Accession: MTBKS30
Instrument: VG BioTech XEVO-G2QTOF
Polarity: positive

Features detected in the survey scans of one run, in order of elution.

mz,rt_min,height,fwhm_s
707.168,3.08,1.6e2,8
182.083,3.10,3.5e2,13
394.064,3.10,2.8e2,4
400.150,3.10,2.3e2,6
165.054,3.12,6.4e2,10
361.092,3.12,3.4e2,5
333.093,3.12,2.0e2,9
919.282,3.12,1.9e2,9
675.188,3.12,1.8e2,8
207.136,3.12,1.4e2,5
419.130,3.13,6.4e2,5
426.233,3.13,3.7e2,5
141.958,3.13,1.7e2,6
171.098,3.13,1.3e2,8
586.255,3.14,7.2e2,6
398.200,3.14,4.2e2,5
130.965,3.18,3.2e2,19
638.247,3.18,2.7e2,7
622.272,3.18,2.3e2,11
510.259,3.18,1.3e2,6
227.166,3.19,5.1e2,5
670.253,3.21,6.3e2,11
495.721,3.21,3.7e2,5
187.131,3.21,2.4e2,11
197.114,3.21,1.8e2,15
393.132,3.21,1.8e2,10
319.136,3.21,1.8e2,9
151.109,3.21,1.6e2,5
153.128,3.25,2.1e2,31
128.952,3.25,1.5e2,11
697.272,3.27,5.9e2,7
209.115,3.27,1.6e2,11
1028.474,3.31,7.1e2,7
182.081,3.31,7.0e2,10
1028.442,3.31,5.5e2,10
623.242,3.31,4.3e2,14
537.212,3.31,4.0e2,9
425.135,3.31,3.1e2,9
644.298,3.31,2.2e2,12
656.290,3.33,4.8e2,4
183.102,3.33,1.6e2,17
1026.485,3.36,6.5e2,12
127.111,3.36,4.5e2,10
225.151,3.38,3.5e2,5
434.280,3.38,2.8e2,10
191.162,3.38,1.8e2,9
193.157,3.38,1.8e2,8
439.199,3.42,5.2e2,9
151.113,3.42,2.9e2,10
391.152,3.42,2.0e2,16
167.106,3.42,1.6e2,19
125.096,3.42,1.4e2,35
151.073,3.45,3.9e2,9
139.075,3.45,3.3e2,11
307.091,3.45,3.2e2,6
658.283,3.45,2.6e2,14
579.223,3.45,2.5e2,10
85.028,3.45,2.4e2,24
519.247,3.47,5.7e2,9
127.039,3.47,5.4e2,5
509.188,3.47,3.2e2,7
165.087,3.47,2.5e2,6
508.191,3.49,6.2e2,9
389.208,3.49,5.5e2,5
771.340,3.49,3.3e2,9
755.354,3.49,2.8e2,7
773.208,3.49,2.7e2,18
137.094,3.51,6.2e2,11
107.084,3.51,2.4e2,3
185.117,3.51,1.5e2,20
429.166,3.51,1.4e2,14
636.249,3.52,5.3e2,11
551.243,3.52,5.0e2,10
541.204,3.52,4.2e2,5
751.312,3.52,1.7e2,20
153.092,3.52,1.4e2,7
569.197,3.58,5.6e2,8
465.184,3.58,1.9e2,7
483.200,3.58,1.4e2,8
681.306,3.58,1.3e2,8
375.164,3.60,5.2e2,8
476.198,3.60,4.0e2,14
195.065,3.60,3.9e2,8
293.628,3.60,2.4e2,4
477.181,3.60,1.8e2,9
171.993,3.60,1.6e2,9
115.038,3.60,1.5e2,10
339.113,3.62,5.5e2,8
205.125,3.62,2.9e2,4
367.160,3.62,1.8e2,9
506.203,3.63,5.3e2,7
133.101,3.63,4.9e2,11
409.121,3.63,4.4e2,5
775.219,3.63,3.2e2,6
871.325,3.63,1.8e2,9
463.158,3.63,1.8e2,10
169.085,3.63,1.6e2,14
192.146,3.63,1.6e2,6
604.265,3.63,1.4e2,8
772.351,3.65,6.4e2,7
